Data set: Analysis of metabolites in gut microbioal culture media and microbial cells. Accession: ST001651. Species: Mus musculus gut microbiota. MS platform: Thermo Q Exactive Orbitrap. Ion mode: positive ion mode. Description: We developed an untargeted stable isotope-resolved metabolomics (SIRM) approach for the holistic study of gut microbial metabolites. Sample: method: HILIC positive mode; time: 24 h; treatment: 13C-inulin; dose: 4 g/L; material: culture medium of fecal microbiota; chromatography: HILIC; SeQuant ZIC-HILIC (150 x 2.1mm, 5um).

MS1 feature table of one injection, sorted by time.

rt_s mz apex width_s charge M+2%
383 150.0509 3.3e6 19 - -
383 355.1968 3.2e6 21 1 -
383 107.0494 2.8e6 21 - -
383 346.1801 1.8e6 13 - -
383 150.0105 9.7e5 16 - -
383 242.1494 8.8e5 16 - -
383 108.0665 8.3e5 11 - -
385 288.0998 5.7e6 11 1 -
385 362.1371 1.7e6 11 - -
385 150.1068 1.6e6 10 - -
385 420.1869 1.5e6 11 - -
385 287.0964 1.3e6 9 - -
385 135.1014 8.0e5 39 - -
386 76.0948 6.4e6 9 - -
386 589.2717 1.8e6 17 1 -
386 107.0632 1.7e6 19 - -
386 287.1053 1.5e6 13 - -
386 196.1185 1.4e6 21 - -
386 155.0640 1.4e6 16 - -
386 205.1455 1.1e6 13 - -
386 250.0947 1.1e6 21 - -
386 541.1978 9.1e5 10 - -
386 158.0269 8.3e5 20 - -
386 430.2469 8.0e5 13 - -
386 61.0107 8.0e5 10 - -
388 136.0418 5.5e6 17 - -
388 115.0868 4.7e6 10 - -
388 155.0749 4.7e6 20 - -
388 244.1288 4.6e6 9 1 12
388 151.0579 4.6e6 17 - -
388 146.0269 4.5e6 26 - -
388 200.1754 4.4e6 11 1 -
388 202.1822 3.7e6 10 1 -
388 117.0483 3.4e6 13 - -
388 137.0452 2.8e6 17 - -
388 118.0323 2.8e6 13 - -
388 145.0970 2.3e6 11 - -
388 388.1528 2.0e6 30 1 -
388 212.0770 1.9e6 24 - -
388 270.1443 1.6e6 19 - -
388 644.3016 1.3e6 14 1 -
388 61.0115 1.3e6 10 - -
388 596.2364 1.2e6 6 - -
388 502.2419 1.2e6 7 - -
388 151.0527 1.1e6 16 - -
388 229.1005 1.0e6 7 - -
388 87.0268 1.0e6 16 - -
388 277.1390 1.0e6 9 - -
388 376.1527 8.6e5 9 - -
388 255.1447 8.3e5 21 - -
388 205.1695 8.2e5 9 - -
389 102.0553 5.7e6 16 - -
389 260.1964 3.1e6 19 1 -
389 259.1283 2.9e6 26 1 19
389 151.0552 1.9e6 16 - -
389 323.1473 1.9e6 11 - -
389 130.1591 1.8e6 10 - -
389 227.1022 1.7e6 17 - -
389 162.0759 1.6e6 26 - -
389 458.3088 1.6e6 16 - -
389 112.0507 1.4e6 7 - -
389 226.1182 1.4e6 11 - -
389 134.0314 1.4e6 20 - -
389 215.1023 1.3e6 13 - -
389 548.1570 1.2e6 9 - -
389 114.0574 1.2e6 10 - -
389 268.1491 1.1e6 16 - -
389 251.1159 9.9e5 10 - -
389 315.1113 9.4e5 7 - -
389 240.1338 9.1e5 17 - -
389 175.0169 8.7e5 13 - -
389 291.1159 8.4e5 11 - -
389 447.1975 7.8e5 9 - -
389 244.0926 7.7e5 7 - -
391 307.0952 3.3e6 11 - -
391 217.1179 3.0e6 20 1 -
391 309.0901 2.2e6 7 - -
391 144.0655 1.6e6 26 - -
391 346.1965 1.6e6 10 - -
391 165.1053 1.6e6 7 - -
391 104.0709 1.5e6 11 - -
391 106.0776 1.3e6 6 - -
391 176.0919 1.2e6 26 - -
391 267.1002 1.1e6 7 - -
391 472.2028 1.1e6 10 - -
391 110.0716 1.1e6 11 - -
391 279.1335 9.8e5 16 - -
391 156.0766 9.8e5 9 - -
391 212.1203 9.7e5 6 - -
391 293.0618 9.0e5 7 - -
391 466.1848 8.9e5 6 - -
391 226.1069 8.8e5 6 - -
391 401.2486 8.7e5 7 - -
391 168.0653 7.8e5 14 - -
391 189.1232 7.7e5 7 - -
392 277.1121 4.1e6 17 - -
392 161.0919 3.5e6 9 - -
392 163.0986 3.4e6 9 - -
392 310.0871 2.9e6 11 - -
392 196.0971 2.6e6 13 - -
392 144.0806 2.3e6 17 - -
392 157.0606 2.2e6 9 - -
392 146.1084 2.2e6 7 - -
392 446.2418 1.9e6 7 - -
392 164.1020 1.9e6 9 - -
392 282.1289 1.8e6 16 - -
392 294.1541 1.2e6 7 - -
392 267.1656 1.2e6 6 - -
392 166.1087 1.2e6 7 - -
392 415.2176 1.1e6 23 - -
392 544.2418 1.0e6 21 - -
392 170.0599 9.0e5 13 - -
392 70.0658 8.9e5 26 - -
392 304.1498 8.1e5 7 - -
393 130.0499 6.3e6 9 - -
393 81.0453 4.8e6 4 - -
393 200.0486 4.3e6 9 - -
393 317.1337 3.4e6 9 - -
393 449.1690 3.3e6 10 - -
393 191.0805 2.7e6 14 - -
393 219.0430 2.2e6 6 - -
393 202.0166 1.6e6 7 - -
393 475.1846 1.5e6 10 - -
393 281.1248 1.4e6 17 - -
393 273.0896 1.4e6 10 - -
393 289.0847 1.2e6 11 - -
393 222.0870 1.1e6 6 - -
393 191.1023 1.0e6 10 - -
393 197.1004 9.5e5 11 - -
393 264.1265 8.4e5 6 - -
393 161.0982 7.8e5 13 - -
395 216.1337 5.0e6 14 - -
395 208.1069 4.1e6 14 - -
395 123.0506 3.1e6 11 - -
395 95.0607 2.6e6 7 - -
395 215.1304 2.5e6 14 - -
395 232.1287 1.9e6 10 - -
395 445.1920 1.9e6 13 - -
395 521.1550 1.8e6 10 - -
395 282.1367 1.3e6 7 - -
395 157.0758 1.2e6 17 - -
395 201.0867 1.2e6 19 - -
395 123.0916 1.1e6 9 - -
395 545.2467 9.5e5 10 - -
395 360.1867 9.3e5 7 - -
395 147.0634 7.9e5 7 - -
396 121.0965 7.8e6 11 - -
396 243.0908 7.7e6 16 - -
396 146.0598 3.8e6 17 - -
396 199.1072 3.3e6 17 - -
396 118.0654 2.5e6 19 - -
396 546.2511 2.3e6 10 - -
396 214.1268 1.9e6 20 - -
396 198.1038 1.7e6 13 - -
396 130.0652 1.6e6 21 - -
396 160.0947 1.5e6 16 - -
396 409.1853 1.2e6 13 - -
396 183.0763 1.2e6 9 - -
398 146.0826 7.6e6 11 - -
398 81.0453 6.6e6 9 - -
398 129.0754 5.5e6 11 - -
398 124.0524 3.2e6 11 - -
398 242.0874 3.1e6 11 - -
398 73.0848 2.5e6 14 - -
398 273.1648 2.4e6 13 - -
398 132.0808 2.0e6 16 - -
398 128.0722 1.7e6 10 - -
398 175.0863 1.6e6 19 - -
398 443.2236 9.8e5 6 - -
398 445.2579 9.0e5 11 - -
398 333.2220 8.8e5 14 - -
398 241.0839 8.6e5 10 - -
398 256.2014 8.2e5 11 - -
399 479.1795 5.4e6 14 1 -
399 202.0819 3.5e6 10 - -
399 444.2264 1.6e6 9 - -
399 429.2080 1.0e6 6 - -
399 245.1492 9.9e5 11 - -
399 314.1703 9.3e5 17 - -
399 481.2389 8.6e5 16 - -
399 272.1607 7.9e5 13 - -
401 358.1387 4.1e6 10 1 -
401 141.0214 2.9e6 10 - -
401 74.0971 2.5e6 41 - -
401 547.2501 2.4e6 10 1 -
401 185.0555 1.7e6 13 - -
401 290.1718 1.7e6 13 - -
401 339.1007 1.3e6 7 - -
401 189.0868 1.2e6 17 - -
401 377.2117 1.1e6 14 - -
401 257.1602 1.0e6 17 - -
401 123.0184 9.2e5 11 - -
401 380.2216 7.9e5 16 - -
402 360.6865 8.1e6 10 2 -
402 474.3040 4.3e6 21 - -
402 323.0722 2.3e6 9 - -
402 441.2332 2.3e6 13 - -
402 221.0913 2.2e6 11 1 -
402 519.2488 1.8e6 10 - -
402 166.1168 1.5e6 24 - -
